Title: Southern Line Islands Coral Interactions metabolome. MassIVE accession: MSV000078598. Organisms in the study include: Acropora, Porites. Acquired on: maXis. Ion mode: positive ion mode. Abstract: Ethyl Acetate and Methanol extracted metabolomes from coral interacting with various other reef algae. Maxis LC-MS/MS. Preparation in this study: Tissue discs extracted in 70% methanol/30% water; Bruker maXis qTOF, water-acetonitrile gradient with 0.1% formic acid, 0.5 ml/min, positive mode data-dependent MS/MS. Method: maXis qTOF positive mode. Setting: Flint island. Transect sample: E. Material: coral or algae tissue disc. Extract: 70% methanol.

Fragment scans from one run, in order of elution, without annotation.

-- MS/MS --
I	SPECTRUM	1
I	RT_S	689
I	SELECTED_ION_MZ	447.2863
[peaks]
104.989 84
109.106 86
149.095 97
168.037 100
188.985 111
193.082 141
195.060 99
201.040 121
205.042 88
209.078 80
223.058 93
235.132 84
236.133 155
249.720 82
254.149 82
260.284 104
263.173 84
267.097 79
273.147 79
279.126 117
290.252 88
293.148 108
348.363 88
353.233 95
355.762 82
377.197 86
378.288 91
387.283 102
389.227 88
391.297 80
445.237 215
445.248 99
445.271 241
445.335 206
445.365 274
447.292 999

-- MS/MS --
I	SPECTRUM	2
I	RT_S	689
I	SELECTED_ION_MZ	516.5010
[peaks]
107.967 488
110.060 476
133.924 607
159.963 631
193.050 511
193.083 511
195.099 500
205.082 488
207.145 559
226.949 476
279.133 488
285.107 488
288.244 523
305.186 642
312.842 666
321.191 476
329.170 559
333.201 761
335.097 476
351.011 535
371.337 476
375.290 880
428.346 476
429.219 690
430.428 619
446.326 511
457.403 523
458.389 559
459.341 869
473.224 535
473.259 488
473.290 488
513.336 880
514.326 523
514.360 773
514.490 999

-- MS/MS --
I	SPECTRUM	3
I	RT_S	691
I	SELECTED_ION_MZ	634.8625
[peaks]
109.100 59
111.118 77
125.109 59
158.963 291
159.066 75
169.082 65
176.974 67
180.076 67
191.188 71
210.055 61
215.268 71
226.951 999
227.950 59
231.051 62
235.120 61
235.169 67
251.122 62
261.188 68
273.137 61
280.169 59
294.942 132
303.150 75
305.174 75
333.279 65
335.219 59
336.185 93
351.266 87
362.931 129
409.241 67
457.460 64
493.556 59
571.495 59
578.469 62
631.530 91
632.477 67
633.325 77

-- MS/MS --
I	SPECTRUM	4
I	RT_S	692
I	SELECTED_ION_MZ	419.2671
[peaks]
123.092 260
146.982 246
152.995 311
155.073 513
155.107 260
191.078 246
193.088 622
199.109 272
207.086 246
218.054 246
227.125 253
235.123 260
245.075 370
255.100 260
276.129 246
277.145 260
292.233 324
293.141 376
305.142 298
319.226 246
320.287 246
321.267 331
329.195 311
331.309 285
337.222 253
350.412 240
359.249 253
360.257 246
361.236 285
362.247 240
363.221 240
371.231 311
417.185 260
417.258 448
417.303 999
417.447 279

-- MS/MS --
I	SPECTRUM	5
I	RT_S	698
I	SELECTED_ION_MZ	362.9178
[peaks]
90.979 136
121.961 144
122.096 164
123.041 172
136.033 188
137.096 176
158.964 999
159.121 168
171.839 200
184.127 136
191.106 292
193.081 140
195.097 184
219.075 148
223.089 216
226.953 304
241.854 168
249.180 160
264.839 144
277.165 136
293.207 160
295.149 168
301.136 192
303.160 136
303.191 148
305.215 176
319.195 196
343.162 144
345.181 160
347.174 172
360.233 156
360.257 156
361.159 316
361.239 887
361.270 983
361.360 152

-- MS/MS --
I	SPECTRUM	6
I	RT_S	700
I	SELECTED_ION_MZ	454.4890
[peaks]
123.079 249
123.940 181
147.114 185
176.147 199
198.999 249
226.094 199
226.251 674
226.963 208
227.256 380
230.247 506
233.091 181
246.222 230
249.116 199
254.251 208
254.285 565
256.005 194
257.096 271
258.286 181
267.231 217
268.301 190
278.890 176
279.152 194
282.311 222
286.301 172
289.181 181
292.838 181
310.340 199
344.245 194
369.142 172
370.830 190
389.252 267
391.332 176
436.485 999
451.991 230
452.277 240
452.495 289

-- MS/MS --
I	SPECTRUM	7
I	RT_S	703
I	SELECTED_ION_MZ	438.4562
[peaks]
111.042 361
119.085 433
123.045 402
137.053 474
165.127 443
168.171 412
169.048 361
177.091 474
179.139 412
185.126 422
186.185 999
190.058 422
195.104 422
208.068 381
214.210 474
223.170 484
226.245 443
265.139 371
265.185 433
267.117 402
271.280 453
275.810 412
282.304 402
285.096 433
308.159 381
320.217 577
321.205 433
325.144 597
355.113 381
357.164 412
371.157 618
381.208 433
435.198 391
435.252 474
436.217 463
436.373 793

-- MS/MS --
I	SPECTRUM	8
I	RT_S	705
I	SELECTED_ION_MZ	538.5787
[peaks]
104.991 177
127.125 195
170.157 177
204.813 174
207.133 152
237.143 156
244.282 181
249.134 152
251.162 163
254.139 152
254.281 606
255.276 181
256.261 188
270.987 195
279.155 163
281.899 177
282.317 507
285.301 209
293.171 156
299.155 163
307.202 152
333.215 177
357.155 170
359.276 223
449.256 152
450.502 191
474.336 177
479.338 177
492.545 453
494.530 156
494.561 159
496.271 152
497.272 152
536.308 163
536.574 999
536.735 174

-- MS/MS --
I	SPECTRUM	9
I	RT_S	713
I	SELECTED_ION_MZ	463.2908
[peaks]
121.103 265
123.040 301
123.940 247
153.090 247
155.069 265
156.072 235
158.960 445
179.102 259
189.041 253
193.116 337
211.097 241
237.107 307
237.140 241
247.138 277
249.182 331
251.134 259
260.956 283
264.132 337
273.139 289
305.172 271
320.210 289
327.082 235
329.115 235
346.342 241
350.272 289
365.160 259
373.310 505
376.272 289
389.268 349
404.281 259
415.488 241
443.256 277
445.359 241
461.277 614
461.314 999
461.319 764

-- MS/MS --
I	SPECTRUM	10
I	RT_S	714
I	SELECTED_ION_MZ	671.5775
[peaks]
111.044 410
127.037 336
135.087 358
145.088 306
155.116 336
158.965 395
216.917 298
226.951 842
226.986 298
237.113 388
239.081 380
258.278 336
283.273 358
298.921 320
301.885 306
311.296 537
312.302 336
337.133 298
362.927 462
369.153 313
381.247 343
418.365 320
430.908 298
487.409 350
504.881 313
508.308 320
532.273 306
599.526 313
605.369 313
607.545 306
668.613 432
669.331 388
669.493 597
669.574 835
669.654 716
671.582 999

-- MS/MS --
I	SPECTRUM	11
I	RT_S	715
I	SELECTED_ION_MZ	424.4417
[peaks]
129.090 637
137.098 412
141.131 524
150.103 500
172.169 861
177.091 575
178.054 487
186.178 549
188.910 562
195.107 562
196.966 524
197.128 637
210.086 424
251.125 524
263.121 562
265.185 437
273.143 637
282.140 474
293.134 437
296.333 999
307.151 524
319.147 437
319.282 462
331.224 424
334.238 424
339.227 450
351.242 462
355.188 450
365.157 474
367.141 424
381.096 437
389.302 487
398.190 474
409.232 587
412.928 424
421.237 587

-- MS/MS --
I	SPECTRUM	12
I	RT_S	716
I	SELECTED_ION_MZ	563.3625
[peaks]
111.115 68
158.965 382
159.026 72
193.083 131
211.094 71
221.112 68
223.088 99
226.950 999
237.141 72
254.289 66
263.183 105
271.895 65
273.999 71
282.315 156
303.281 71
305.209 72
322.216 81
361.159 87
393.229 80
443.347 65
472.441 71
478.522 66
495.267 66
501.404 106
508.686 69
518.596 65
524.396 77
545.294 77
560.508 90
561.272 75
561.327 90
561.364 137
561.376 86
561.435 118
561.485 102
561.532 118

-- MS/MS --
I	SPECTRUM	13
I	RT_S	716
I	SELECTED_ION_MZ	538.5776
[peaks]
124.047 283
154.068 329
179.102 276
183.104 309
245.115 348
251.169 283
254.283 526
262.192 335
268.302 302
282.319 769
283.321 506
284.301 302
287.087 276
293.176 276
316.174 276
321.170 296
323.153 302
341.015 276
350.796 302
372.185 362
421.323 335
436.313 375
440.267 329
469.793 283
470.376 316
478.330 276
478.548 296
482.519 368
483.385 276
492.559 302
495.262 401
497.278 427
520.570 276
521.120 289
535.317 414
536.576 999

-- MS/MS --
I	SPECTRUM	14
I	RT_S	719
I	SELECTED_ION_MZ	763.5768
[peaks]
158.964 225
175.105 225
175.124 205
226.947 519
274.174 210
278.146 250
301.205 220
329.105 215
331.221 205
352.896 464
355.050 255
357.138 205
362.927 215
420.884 325
422.883 240
441.245 265
465.334 200
488.879 290
495.290 210
505.316 220
509.580 205
522.598 999
522.670 220
523.598 370
542.369 245
545.052 245
547.471 305
560.254 240
573.237 210
579.118 205
587.550 215
606.463 215
651.478 215
760.828 260
761.399 290
761.587 280

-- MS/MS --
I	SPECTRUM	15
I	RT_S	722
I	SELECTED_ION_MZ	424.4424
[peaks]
115.049 264
123.084 217
123.115 206
147.111 185
158.970 206
164.922 227
172.167 999
173.114 185
173.169 206
183.109 248
187.193 233
191.033 185
196.109 185
200.200 650
201.192 201
211.099 190
223.092 254
224.233 270
228.232 243
229.099 190
241.911 169
253.140 190
255.152 217
262.111 185
294.177 291
312.010 185
329.206 180
335.216 222
357.139 238
363.207 254
403.264 180
404.232 206
404.288 254
405.221 190
418.450 248
422.322 180

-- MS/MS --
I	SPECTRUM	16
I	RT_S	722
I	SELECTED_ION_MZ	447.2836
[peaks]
109.022 80
123.038 102
135.052 89
136.106 80
141.093 82
153.046 78
158.968 89
165.093 146
173.019 89
174.936 82
181.049 91
216.117 80
232.122 93
233.084 102
235.094 106
235.127 85
249.178 80
301.176 80
323.183 98
330.973 78
334.156 102
361.263 141
362.233 78
363.226 93
378.171 78
379.166 80
389.224 80
391.209 96
399.240 130
403.181 85
429.300 80
445.255 228
445.283 187
445.323 150
445.364 165
447.288 999

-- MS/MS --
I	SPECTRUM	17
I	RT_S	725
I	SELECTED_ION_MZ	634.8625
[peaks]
157.104 70
158.965 150
207.117 63
209.124 60
216.933 71
226.952 999
227.956 187
284.258 58
321.124 59
347.137 64
349.183 62
352.890 59
362.922 92
367.256 71
376.244 60
379.905 111
391.408 75
401.060 66
405.224 62
407.238 58
420.307 58
430.269 97
434.084 60
443.309 58
463.340 93
502.296 64
503.287 58
520.630 67
532.418 85
550.839 72
554.363 71
599.874 60
619.731 67
631.482 157
631.515 59
631.564 62

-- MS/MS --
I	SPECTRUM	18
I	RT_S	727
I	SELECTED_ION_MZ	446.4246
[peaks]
104.970 530
107.967 641
158.960 518
161.139 469
196.108 506
205.083 493
219.140 493
221.116 518
237.148 530
243.122 641
245.078 518
275.121 493
285.122 530
291.233 605
302.184 493
305.251 543
309.161 543
312.228 617
321.139 580
330.277 481
353.235 617
361.161 518
377.253 530
379.212 493
380.213 481
387.302 481
389.270 864
389.302 580
391.245 518
401.264 629
402.273 876
429.325 641
431.212 506
435.463 555
443.355 938
444.307 999

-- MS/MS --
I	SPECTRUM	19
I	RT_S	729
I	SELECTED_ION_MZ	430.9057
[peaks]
123.083 48
158.964 722
159.008 46
165.051 43
221.117 41
226.952 999
227.071 47
227.958 63
228.959 42
237.016 43
259.146 56
275.167 43
277.171 41
285.225 51
291.203 51
327.213 43
329.239 47
333.202 41
336.294 42
365.146 43
367.073 40
369.124 42
372.351 45
373.312 40
375.276 48
393.952 44
413.354 46
420.821 43
428.226 44
429.242 72
429.293 101
429.334 150

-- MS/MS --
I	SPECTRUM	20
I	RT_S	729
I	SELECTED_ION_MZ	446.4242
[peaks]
107.962 784
108.082 823
123.078 725
133.101 784
143.041 901
146.095 803
162.095 881
171.985 823
174.979 823
178.992 979
221.074 764
231.144 881
235.126 784
237.105 725
255.163 921
261.153 784
263.122 803
289.205 823
293.142 784
294.179 979
311.144 823
315.149 901
315.202 901
319.198 999
324.163 921
329.196 744
360.301 764
376.248 784
378.262 901
389.232 764
401.291 921
403.335 764
412.230 823
426.701 901
426.849 881
427.190 881

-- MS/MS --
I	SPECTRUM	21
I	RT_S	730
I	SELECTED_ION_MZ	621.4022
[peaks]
111.111 354
140.081 417
153.157 362
158.966 551
174.950 330
195.138 362
213.042 409
216.924 441
226.949 456
245.106 323
258.285 527
265.182 330
307.026 330
313.226 401
321.170 362
331.874 354
339.224 338
347.188 354
351.336 370
352.892 315
407.097 338
443.339 362
448.740 386
452.979 323
463.238 323
475.388 346
502.359 330
504.364 330
513.280 386
517.315 323
518.402 354
520.582 409
617.592 338
618.334 362
619.392 999
619.513 802

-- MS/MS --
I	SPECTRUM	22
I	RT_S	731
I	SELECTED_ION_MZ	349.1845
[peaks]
91.073 312
123.042 340
136.085 305
140.047 262
158.987 312
203.102 248
208.070 298
221.084 234
247.133 496
261.144 255
261.187 312
275.145 262
285.209 248
291.064 92
291.190 241
291.227 85
291.781 92
316.229 198
334.221 205
347.115 191
347.163 361
347.199 999
347.249 397

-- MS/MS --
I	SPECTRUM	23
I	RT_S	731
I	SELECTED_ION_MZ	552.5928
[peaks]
125.019 198
131.162 217
132.925 198
207.101 221
226.250 537
226.953 212
227.255 330
245.104 226
252.089 207
254.280 735
255.285 240
259.096 217
281.006 231
282.313 999
283.315 462
285.287 217
286.311 349
303.958 198
323.137 217
337.186 212
381.226 254
393.274 236
447.245 198
456.226 212
464.525 363
469.708 207
477.192 221
479.547 250
481.239 264
492.553 320
493.353 198
519.786 240
520.591 254
550.524 212
550.586 236
550.695 250

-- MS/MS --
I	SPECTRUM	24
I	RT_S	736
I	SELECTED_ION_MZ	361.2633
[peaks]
90.976 285
100.126 410
103.022 118
121.101 261
122.978 186
123.078 186
139.109 254
151.073 130
158.964 999
163.186 68
180.982 143
215.133 261
219.104 199
226.953 428
229.847 242
235.137 205
237.113 186
247.131 168
247.163 192
249.927 74
251.093 236
259.017 199
295.155 87
297.021 211
301.169 205
302.137 81
303.141 217
305.190 254
317.208 130
330.257 211
337.948 168
345.150 124
345.195 180
359.200 254
359.270 174
361.269 155

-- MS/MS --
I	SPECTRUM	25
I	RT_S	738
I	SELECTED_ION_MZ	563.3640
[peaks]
90.978 130
122.101 103
155.071 90
158.962 456
197.080 103
223.167 99
226.951 999
251.120 112
263.123 97
267.132 108
281.149 94
282.315 186
291.163 173
293.133 94
293.184 90
305.185 97
335.177 94
336.941 112
349.159 99
377.253 101
392.174 99
406.219 97
445.333 103
452.472 162
460.356 99
473.343 90
495.362 97
502.301 92
518.389 99
532.331 99
559.008 105
560.512 101
561.049 112
561.319 191
561.368 263
561.437 144

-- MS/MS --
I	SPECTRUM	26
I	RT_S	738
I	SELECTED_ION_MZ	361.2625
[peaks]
90.974 433
125.097 327
155.148 318
158.867 362
158.962 911
185.080 362
186.947 310
189.084 433
189.117 336
191.064 327
195.098 354
213.012 345
217.042 336
226.949 327
239.844 265
243.132 292
247.087 371
249.099 354
261.148 354
268.293 345
271.132 274
274.152 380
289.183 318
293.157 354
293.293 265
303.191 486
313.196 283
319.220 265
327.199 292
343.163 407
343.207 407
344.151 345
345.164 301
359.208 318
359.237 433
361.266 999

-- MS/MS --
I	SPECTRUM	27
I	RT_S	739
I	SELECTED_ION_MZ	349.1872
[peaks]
123.040 366
123.084 375
123.113 366
156.926 312
165.050 250
165.122 410
167.063 384
181.078 357
192.033 241
236.096 437
238.116 348
249.106 375
261.145 366
290.143 187
290.204 241
293.130 321
334.230 303
344.400 223
347.157 170
347.206 437
349.190 999

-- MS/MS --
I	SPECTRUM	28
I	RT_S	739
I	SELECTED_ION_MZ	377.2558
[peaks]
107.965 217
131.078 197
136.121 171
161.090 259
161.128 176
169.086 223
177.091 233
179.070 202
189.049 186
193.085 202
204.182 176
207.105 243
233.118 217
241.052 326
244.006 217
249.106 223
255.225 202
261.152 191
263.163 238
264.139 212
276.084 212
309.166 176
315.273 197
316.255 176
317.167 217
317.204 171
319.188 186
320.189 176
321.194 217
337.107 171
356.291 233
359.198 233
375.173 259
375.197 197
375.238 999
375.281 181

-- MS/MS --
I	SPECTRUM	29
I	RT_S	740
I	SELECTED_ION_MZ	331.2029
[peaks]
95.011 101
111.115 81
125.020 121
159.103 88
174.114 101
233.121 73
240.274 106
247.085 93
263.128 93
273.149 126
274.144 78
286.210 88
310.123 124
329.087 53
329.200 136
331.207 999

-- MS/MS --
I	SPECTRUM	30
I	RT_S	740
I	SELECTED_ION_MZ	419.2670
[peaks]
121.061 428
131.048 461
132.988 395
135.001 450
137.054 450
153.052 538
159.118 450
193.082 724
195.060 505
221.115 417
233.109 439
237.116 516
237.147 494
253.116 560
269.184 505
275.123 428
279.166 406
280.995 406
286.146 428
305.166 560
320.218 428
322.212 461
331.300 428
345.162 439
359.180 483
359.217 428
359.304 494
361.224 757
375.243 549
376.216 527
376.289 538
380.230 472
401.306 428
417.224 746
417.275 999
417.300 933

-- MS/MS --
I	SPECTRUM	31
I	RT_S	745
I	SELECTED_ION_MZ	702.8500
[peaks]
111.093 94
153.101 96
158.965 145
226.952 314
273.259 86
284.262 84
305.167 103
307.156 90
310.735 92
329.995 124
362.931 616
363.925 130
365.170 101
391.394 88
399.190 84
403.256 86
430.917 999
437.113 84
438.317 86
452.138 109
480.795 90
490.361 86
498.907 178
517.412 84
526.123 86
533.343 98
566.894 191
587.061 109
634.877 101
669.196 90
678.445 101
683.836 145
696.796 82
699.606 147
700.482 189

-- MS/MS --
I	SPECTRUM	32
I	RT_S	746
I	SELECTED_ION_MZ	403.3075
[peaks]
109.023 545
140.104 590
153.053 545
158.960 575
165.081 606
186.122 515
193.080 590
198.996 606
203.100 515
206.078 530
223.060 606
225.015 636
233.197 545
247.197 606
248.240 530
257.073 742
261.145 515
288.102 530
292.221 742
299.131 606
303.225 575
305.172 712
311.807 742
315.201 530
317.247 621
331.205 606
337.169 545
342.206 651
345.162 560
345.208 590
360.217 590
377.448 621
385.257 530
401.271 590
401.301 999
401.334 606

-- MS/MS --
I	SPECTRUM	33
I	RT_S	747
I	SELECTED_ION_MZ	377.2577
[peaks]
107.965 266
135.078 286
191.141 226
198.127 213
200.090 200
205.082 313
231.107 266
235.134 206
236.173 206
249.110 200
249.150 226
261.145 240
263.159 506
273.189 260
277.146 213
278.166 200
285.154 240
289.130 286
303.155 253
309.110 206
309.137 300
311.080 280
315.159 266
315.272 206
318.176 240
321.212 280
329.191 306
333.924 326
336.172 246
338.384 226
339.193 300
358.248 313
375.174 200
375.241 999
375.317 566
377.259 573

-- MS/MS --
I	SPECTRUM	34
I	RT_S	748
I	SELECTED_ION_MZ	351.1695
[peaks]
122.071 318
123.045 403
123.060 124
123.078 349
131.162 248
136.044 240
165.091 217
171.070 457
175.042 263
175.071 302
180.094 387
191.066 256
216.920 225
217.087 318
221.127 310
223.137 279
226.950 287
236.133 511
252.166 225
255.159 186
266.119 77
269.085 85
277.144 302
281.092 271
289.187 271
291.123 410
292.163 341
293.137 279
293.168 279
305.155 263
349.187 999
349.221 279

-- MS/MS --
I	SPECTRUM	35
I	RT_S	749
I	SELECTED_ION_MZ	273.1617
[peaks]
106.069 461
121.065 999
134.999 512
135.050 372
135.121 602
147.113 436
171.077 436
176.138 397
184.112 474
185.128 704
196.070 589
198.132 397
199.142 474
217.119 474
237.891 397
238.122 589
246.293 77

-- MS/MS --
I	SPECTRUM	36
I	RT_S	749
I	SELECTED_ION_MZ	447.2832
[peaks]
123.038 251
132.985 202
154.091 207
167.027 281
174.941 271
178.983 236
179.101 271
188.977 315
191.140 246
198.971 212
207.067 197
219.138 202
231.089 221
233.116 197
242.928 266
243.052 197
251.127 241
264.090 197
277.125 335
277.184 241
303.224 221
303.865 276
318.172 207
320.179 207
347.146 300
349.199 202
357.283 202
381.188 202
389.239 266
403.321 212
427.274 266
428.233 202
445.264 739
445.325 443
445.357 999
445.531 246

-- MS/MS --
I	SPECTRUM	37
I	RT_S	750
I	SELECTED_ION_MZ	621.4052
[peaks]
123.115 158
146.973 147
156.186 154
165.050 165
175.128 162
215.024 143
216.922 165
217.043 169
219.106 147
223.131 143
226.951 646
277.107 151
286.081 239
297.237 143
309.143 147
329.281 147
335.285 147
336.931 169
339.361 235
353.169 173
362.926 151
372.218 162
375.215 147
377.228 154
390.226 143
419.085 195
487.417 176
492.302 147
512.241 151
522.595 158
561.378 143
562.369 147
618.329 187
619.401 448
619.470 217
621.411 999

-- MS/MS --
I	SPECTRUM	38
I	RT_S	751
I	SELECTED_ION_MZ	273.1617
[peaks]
95.086 734
123.113 347
135.126 551
148.105 836
152.876 836
154.064 714
155.084 796
163.140 693
178.229 204
185.126 999

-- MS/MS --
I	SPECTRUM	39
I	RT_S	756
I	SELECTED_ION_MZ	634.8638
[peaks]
75.937 42
93.892 42
123.079 52
139.113 54
158.962 160
207.098 42
207.135 56
215.100 46
221.108 43
226.951 999
227.950 107
237.146 46
251.123 86
265.145 50
279.158 48
290.739 43
294.938 48
303.216 48
321.136 43
344.218 50
349.262 45
362.928 134
363.168 55
365.166 43
365.233 51
366.163 48
395.317 43
419.321 56
468.299 47
491.440 43
508.158 50
520.577 54
524.580 46
589.367 46
631.421 81
631.506 43

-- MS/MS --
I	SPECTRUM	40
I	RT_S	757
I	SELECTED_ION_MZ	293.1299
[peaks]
90.976 565
123.040 262
142.123 999
149.097 434
158.967 404
160.141 161
213.078 61
223.095 232
229.117 353
236.129 394
263.120 313
275.129 212
275.254 454
